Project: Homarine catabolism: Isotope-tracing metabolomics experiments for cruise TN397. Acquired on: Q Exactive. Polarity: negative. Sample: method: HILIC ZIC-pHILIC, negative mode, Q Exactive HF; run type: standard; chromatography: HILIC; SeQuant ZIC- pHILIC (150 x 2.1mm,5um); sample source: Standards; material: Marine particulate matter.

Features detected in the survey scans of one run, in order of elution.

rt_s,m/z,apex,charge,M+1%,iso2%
826,140.0456,1.6e5,-,-,-
826,117.0198,1.5e5,-,-,-
826,150.0300,1.5e5,-,-,-
826,96.0080,1.4e5,-,-,-
826,135.0303,1.2e5,-,-,-
826,72.0079,1.1e5,-,-,-
826,98.0349,1.0e5,-,-,-
826,110.0237,8.7e4,-,-,-
826,112.0394,8.5e4,-,-,-
826,200.0574,7.5e4,-,-,-
826,93.0447,7.3e4,-,-,-
826,115.0503,5.5e4,-,-,-
826,137.0711,4.4e4,-,-,-
826,141.0660,4.3e4,-,-,-
827,111.0553,4.5e5,-,-,-
827,175.0619,3.8e5,1,19,-
827,138.0664,3.8e5,-,-,-
827,162.0666,3.6e5,-,-,-
827,186.0780,3.4e5,1,14,-
827,121.0397,3.4e5,-,-,-
827,69.0082,3.3e5,-,-,-
827,149.0460,3.1e5,-,-,-
827,189.0777,3.0e5,-,-,-
827,144.0559,2.8e5,-,-,-
827,116.0244,2.7e5,-,-,-
827,125.0346,2.7e5,-,-,-
827,146.0715,2.7e5,-,-,-
827,172.0622,2.6e5,-,-,-
827,96.0556,2.6e5,-,-,-
827,67.0289,2.5e5,-,-,-
827,111.0189,2.5e5,-,-,-
827,187.0620,2.5e5,-,-,-
827,89.0134,2.4e5,-,-,-
827,160.0509,2.4e5,-,-,-
827,152.0458,2.3e5,-,-,-
827,161.0462,2.2e5,-,-,-
827,133.0398,2.0e5,-,-,-
827,134.0715,1.9e5,-,-,-
827,146.0352,1.9e5,-,-,-
827,173.0463,1.8e5,-,-,-
827,190.0729,1.8e5,-,-,-
827,94.0036,1.7e5,-,-,-
827,202.0731,1.7e5,-,-,-
827,104.0243,1.6e5,-,-,-
827,114.0186,1.6e5,-,-,-
827,119.0604,1.5e5,-,-,-
827,138.0300,1.5e5,-,-,-
827,120.0193,1.4e5,-,-,-
827,184.0623,1.4e5,-,-,-
827,135.0667,1.4e5,-,-,-
827,201.0780,1.3e5,-,-,-
827,166.0615,1.3e5,-,-,-
827,79.0290,1.3e5,-,-,-
827,139.0504,1.2e5,-,-,-
827,174.0666,1.2e5,-,-,-
827,185.0827,1.2e5,-,-,-
827,137.0460,1.2e5,-,-,-
827,151.0505,1.2e5,-,-,-
827,127.0503,1.1e5,-,-,-
827,228.0889,1.1e5,-,-,-
827,155.0356,1.0e5,-,-,-
827,210.0783,1.0e5,-,-,-
827,174.0779,1.0e5,-,-,-
827,159.0306,1.0e5,-,-,-
827,94.0399,1.0e5,-,-,-
827,164.0823,1.0e5,-,-,-
827,193.0728,9.8e4,-,-,-
827,172.9762,9.8e4,-,-,-
827,191.0933,9.3e4,-,-,-
827,158.0716,9.0e4,-,-,-
827,178.0616,9.0e4,-,-,-
827,143.0354,8.5e4,-,-,-
827,179.0569,8.1e4,-,-,-
827,141.0296,7.2e4,-,-,-
827,100.9982,7.2e4,-,-,-
827,85.0396,6.8e4,-,-,-
827,188.0936,6.8e4,-,-,-
827,112.0142,6.6e4,-,-,-
827,229.0844,6.2e4,-,-,-
827,97.0032,6.0e4,-,-,-
827,162.0302,5.9e4,-,-,-
827,119.0479,5.8e4,-,-,-
827,176.0572,5.7e4,-,-,-
827,112.9845,5.7e4,-,-,-
827,223.0734,5.4e4,-,-,-
827,153.0661,5.1e4,-,-,-
827,241.0845,4.9e4,-,-,-
827,256.9468,4.8e4,-,-,-
827,85.0031,4.7e4,-,-,-
827,219.0884,4.7e4,-,-,-
827,182.0467,4.7e4,-,-,-
827,187.0734,4.5e4,-,-,-
827,192.0774,4.1e4,-,-,-
827,139.0616,4.0e4,-,-,-
828,206.9522,1.2e5,-,-,-
828,165.0775,1.1e5,-,-,-
828,115.0291,9.0e4,-,-,-
828,95.0603,8.5e4,-,-,-
828,191.9751,6.3e4,-,-,-
828,180.0773,5.9e4,-,-,-
828,109.9410,5.9e4,-,-,-
828,228.0697,5.5e4,-,-,-
828,125.0711,4.7e4,-,-,-
828,177.0411,4.5e4,-,-,-
828,153.0298,4.3e4,-,-,-
828,115.0036,4.1e4,-,-,-
828,99.0553,4.1e4,-,-,-
828,103.9978,4.0e4,-,-,-
829,61.0050,6.7e4,-,-,-
829,93.0193,6.2e4,-,-,-
829,96.0193,5.0e4,-,-,-
829,99.0440,4.3e4,-,-,-
829,61.0174,3.4e5,-,-,-
829,149.9619,4.8e4,-,-,-
829,171.1385,4.4e4,-,-,-
830,177.0776,3.4e5,-,-,-
830,119.0241,2.6e5,-,-,-
830,135.0554,1.8e5,-,-,-
830,161.0825,1.7e5,-,-,-
830,114.0186,1.7e5,-,-,-
830,216.0890,1.6e5,-,-,-
830,123.0190,1.5e5,-,-,-
830,200.0939,1.4e5,-,-,-
830,147.0304,1.3e5,-,-,-
830,158.0465,1.2e5,-,-,-
830,156.0560,1.1e5,-,-,-
830,162.0778,1.0e5,-,-,-
830,203.0933,1.0e5,-,-,-
830,117.0448,9.5e4,-,-,-
830,148.0620,9.5e4,-,-,-
830,169.0513,8.5e4,-,-,-
830,135.0191,8.1e4,-,-,-
830,147.0556,7.4e4,-,-,-
830,176.0460,7.1e4,-,-,-
830,172.0703,6.8e4,-,-,-
830,154.0614,6.5e4,-,-,-
830,61.0368,6.4e4,-,-,-
830,243.0999,6.2e4,-,-,-
830,160.0702,5.2e4,-,-,-
830,218.1046,4.4e4,-,-,-
830,135.0384,4.4e4,-,-,-
831,93.0334,2.8e5,-,-,-
831,87.0076,1.3e5,-,-,-
832,150.9586,4.4e4,-,-,-
833,61.2216,4.5e4,-,-,-
836,282.0206,1.9e5,-,-,-
837,587.0180,7.1e4,-,-,-
838,184.0623,4.5e4,-,-,-
840,228.0888,4.3e4,-,-,-
840,171.1384,4.1e4,-,-,-
841,178.0617,5.5e4,-,-,-
841,179.0570,5.4e4,-,-,-
841,132.0194,5.1e4,-,-,-
841,93.0003,4.3e4,-,-,-
841,196.0625,4.3e4,-,-,-
841,232.8949,4.1e4,-,-,-
841,79.0290,4.2e4,-,-,-
841,230.8968,3.8e4,-,-,-
841,176.0822,3.7e4,-,-,-
843,187.9462,4.7e4,-,-,-
844,71.0127,1.4e5,-,-,-
845,226.9271,1.3e5,-,-,-
845,190.9397,9.4e4,-,-,-
846,228.9244,7.2e4,-,-,-
846,237.1242,5.2e4,-,-,-
847,114.9251,1.1e5,-,-,-
847,284.9181,6.0e4,-,-,-
847,91.0389,4.1e4,-,-,-
848,61.0368,8.4e4,-,-,-
848,82.9598,5.3e4,-,-,-
848,242.9047,4.1e4,-,-,-
849,214.0804,9.0e4,-,-,-
849,103.0390,6.9e4,-,-,-
851,146.0545,4.7e4,-,-,-
852,362.0513,3.2e5,-,-,-
854,61.0359,1.0e5,-,-,-
854,191.0570,4.8e4,-,-,-
854,93.0194,3.9e4,-,-,-
854,213.0736,1.0e5,-,-,-
854,180.5211,5.9e4,-,-,-
854,79.0289,4.4e4,-,-,-
854,148.1125,4.0e4,-,-,-
855,93.0447,5.0e4,-,-,-
855,132.0194,4.2e4,-,-,-
855,168.9806,4.1e4,-,-,-
855,117.0448,4.0e4,-,-,-
856,256.9467,4.2e4,-,-,-
857,76.9902,3.4e5,-,-,-
857,194.9056,3.7e4,-,-,-
858,211.9122,5.3e4,-,-,-
859,228.0698,4.7e4,-,-,-
861,263.4756,8.3e4,-,-,-
861,147.0304,4.0e4,-,-,-
862,91.0389,4.7e4,-,-,-
862,132.0194,4.4e4,-,-,-
863,115.0503,4.0e4,-,-,-
865,76.9868,3.9e5,-,-,-
865,116.0244,1.4e5,-,-,-
865,119.0353,4.4e4,-,-,-
865,179.0568,4.0e4,-,-,-
866,76.9688,1.7e5,-,-,-
866,742.0693,1.2e5,-,-,-
866,150.9587,4.7e4,-,-,-
866,61.9695,3.8e4,-,-,-
867,527.9586,9.7e4,-,-,-
867,61.0270,8.5e4,-,-,-
867,112.0394,7.1e4,-,-,-
867,117.0448,6.5e4,-,-,-
867,134.0463,4.8e4,-,-,-
867,169.0513,4.6e4,-,-,-
867,200.0938,3.9e4,-,-,-
867,98.9657,1.4e5,-,-,-
867,115.0057,3.9e4,-,-,-
867,96.9837,3.9e4,-,-,-
868,237.1242,4.7e4,-,-,-
868,148.1124,3.7e4,-,-,-
869,192.9720,6.9e4,-,-,-
869,211.9119,4.0e4,-,-,-
869,151.0393,3.8e4,-,-,-
871,61.0171,4.2e5,-,-,-
871,154.0614,4.8e4,-,-,-
872,309.5070,7.1e4,-,-,-
872,191.9751,5.9e4,-,-,-
873,125.0711,4.3e4,-,-,-
874,96.9589,1.8e5,-,-,-
875,203.0935,5.7e4,-,-,-
876,151.0505,5.5e4,-,-,-
876,222.9298,3.9e4,-,-,-
877,188.0574,5.6e4,-,-,-
877,115.0138,4.9e4,-,-,-
877,204.0887,4.8e4,-,-,-
877,94.0400,4.5e4,-,-,-
879,147.0304,4.3e4,-,-,-
879,61.0272,8.7e4,-,-,-
883,126.9878,3.8e4,-,-,-
884,212.9889,7.5e4,-,-,-
884,95.0603,5.1e4,-,-,-
884,131.0435,3.9e4,-,-,-
885,191.0192,3.2e5,-,-,-
885,178.9501,1.2e5,-,-,-
885,115.0503,4.5e4,-,-,-
885,188.0938,4.0e4,-,-,-
885,93.9719,3.9e4,-,-,-
886,122.0349,3.7e5,-,-,-
886,611.1452,2.3e5,1,24,-
886,174.0780,5.7e4,-,-,-
886,146.0544,5.6e4,-,-,-
886,84.0444,4.3e4,-,-,-
886,159.0304,3.9e4,-,-,-
887,76.9868,2.8e5,-,-,-
887,61.0017,2.0e5,-,-,-
887,305.0691,8.5e4,-,-,-
887,139.9692,5.1e4,-,-,-
887,93.0276,4.1e4,-,-,-
887,211.0736,4.0e4,-,-,-
887,199.0735,3.8e4,-,-,-
888,79.9562,1.7e5,-,-,-
888,96.9759,8.7e4,-,-,-
888,93.0447,4.7e4,-,-,-
888,111.0078,4.5e4,-,-,-
888,93.0003,4.2e4,-,-,-
889,114.0550,3.8e4,-,-,-
890,689.0887,1.8e5,1,29,-
891,344.0404,1.8e5,2,27,-
891,85.0396,4.0e4,-,-,-
892,61.0271,8.2e4,-,-,-
892,97.9584,7.0e4,-,-,-
892,117.0911,5.1e4,-,-,-
893,61.0175,3.7e5,-,-,-
893,98.9548,3.1e5,-,-,-
893,210.9079,6.3e4,-,-,-
893,178.0616,5.7e4,-,-,-
893,216.8968,5.1e4,-,-,-
894,103.9979,7.9e4,-,-,-
895,136.9392,3.8e5,-,-,-
895,184.9851,7.3e4,-,-,-
895,121.0591,4.1e4,-,-,-
896,76.9869,2.3e5,-,-,-
896,95.9791,1.5e5,-,-,-
896,152.9168,9.7e4,-,-,-
896,118.9410,8.5e4,-,-,-
896,107.0369,8.1e4,-,-,-
896,174.0667,7.2e4,-,-,-
896,132.0194,6.9e4,-,-,-
896,196.0626,6.5e4,-,-,-
896,147.0304,4.7e4,-,-,-
896,149.0542,4.2e4,-,-,-
896,237.1243,4.0e4,-,-,-
897,154.0614,4.1e4,-,-,-
898,61.0047,6.9e4,-,-,-
898,205.0728,4.4e4,-,-,-
899,148.0621,5.7e4,-,-,-
899,176.9320,5.6e4,-,-,-
899,193.0728,5.2e4,-,-,-
899,204.0887,5.1e4,-,-,-
899,116.0343,4.8e4,-,-,-
899,176.0824,4.7e4,-,-,-
899,159.0305,4.3e4,-,-,-
899,112.0142,4.0e4,-,-,-
900,96.9763,1.1e5,-,-,-
900,61.0041,7.9e4,-,-,-
900,167.0570,5.3e4,-,-,-
904,122.0350,3.7e5,-,-,-
904,76.0028,1.5e5,-,-,-
904,194.9303,9.4e4,-,-,-
904,80.0242,4.5e4,-,-,-
904,119.0354,4.1e4,-,-,-
904,199.0621,3.8e4,-,-,-
905,98.9657,1.3e5,-,-,-
905,225.0892,5.5e4,-,-,-
905,101.0233,3.1e5,-,-,-
905,114.0550,4.2e4,-,-,-
906,115.0139,4.7e4,-,-,-
907,131.0354,4.6e5,-,-,-
907,187.0620,1.2e5,-,-,-
907,210.0784,8.4e4,-,-,-
907,158.0716,6.8e4,-,-,-
907,117.0199,6.4e4,-,-,-
907,151.0617,5.7e4,-,-,-
907,228.0889,5.6e4,-,-,-
907,191.0570,5.4e4,-,-,-
907,156.0559,5.2e4,-,-,-
907,158.0352,4.8e4,-,-,-
907,93.0448,4.3e4,-,-,-
907,143.0354,4.2e4,-,-,-
907,123.0302,4.0e4,-,-,-
907,169.0513,3.8e4,-,-,-
908,61.0175,3.4e5,-,-,-
908,155.0355,5.1e4,-,-,-
910,61.0011,3.9e5,-,-,-
911,61.0270,8.8e4,-,-,-
912,88.9869,6.7e4,-,-,-
914,200.0938,4.5e4,-,-,-
914,141.0296,4.3e4,-,-,-
916,97.0396,2.9e5,-,-,-
916,133.9842,1.6e5,-,-,-
916,164.0822,6.2e4,-,-,-
916,179.0569,6.2e4,-,-,-
916,115.0291,5.0e4,-,-,-
916,143.0355,4.5e4,-,-,-
916,204.0886,4.5e4,-,-,-
916,154.0614,4.1e4,-,-,-
916,230.1048,4.0e4,-,-,-
918,84.0444,3.8e4,-,-,-
920,188.0575,5.7e4,-,-,-
920,94.0400,5.2e4,-,-,-
921,193.0726,4.0e4,-,-,-
922,143.1069,1.6e5,-,-,-
923,93.9719,4.9e4,-,-,-
923,96.0193,3.9e4,-,-,-
924,79.0290,5.8e4,-,-,-
924,115.0503,5.4e4,-,-,-
924,203.0935,4.8e4,-,-,-
924,78.9178,4.7e4,-,-,-
924,85.0396,4.6e4,-,-,-
924,132.0194,4.5e4,-,-,-
924,80.0107,4.2e4,-,-,-
924,93.0447,3.8e4,-,-,-
925,61.0175,3.9e5,-,-,-
925,208.9497,5.1e4,-,-,-
926,166.9649,1.4e5,-,-,-
927,228.0888,4.5e4,-,-,-
928,214.0808,7.9e4,-,-,-
928,226.8732,3.8e4,-,-,-
929,94.9920,5.1e4,-,-,-
930,112.0142,4.5e4,-,-,-
930,137.0541,4.1e4,-,-,-
930,205.1595,5.6e4,-,-,-
930,228.0698,4.0e4,-,-,-
931,96.0444,4.3e4,-,-,-
932,173.0462,1.0e5,-,-,-
932,196.0625,4.0e4,-,-,-
933,179.0568,3.7e4,-,-,-
934,68.0243,4.4e4,-,-,-
939,61.0431,5.2e4,-,-,-
941,263.9121,4.7e4,-,-,-
942,122.0350,3.8e5,-,-,-
942,198.0782,1.3e5,-,-,-
942,134.0715,1.2e5,-,-,-
942,61.0046,8.5e4,-,-,-
942,162.0778,6.8e4,-,-,-
942,142.0402,5.3e4,-,-,-
942,91.0389,5.2e4,-,-,-
942,174.0779,4.8e4,-,-,-
942,193.0728,4.0e4,-,-,-
943,205.0728,7.6e4,-,-,-
943,117.0448,4.1e4,-,-,-
943,143.0355,3.9e4,-,-,-
944,61.0270,9.2e4,-,-,-
945,112.9845,5.1e4,-,-,-
945,214.0784,4.1e4,-,-,-
947,93.0277,4.1e4,-,-,-
948,237.8709,4.2e4,-,-,-
950,240.8710,7.0e4,-,-,-
950,82.9598,4.7e4,-,-,-
950,149.9618,4.1e4,-,-,-
951,238.8700,4.7e4,-,-,-
951,234.8722,4.6e4,-,-,-
952,82.0399,4.2e5,-,-,-
952,61.0027,1.2e5,-,-,-
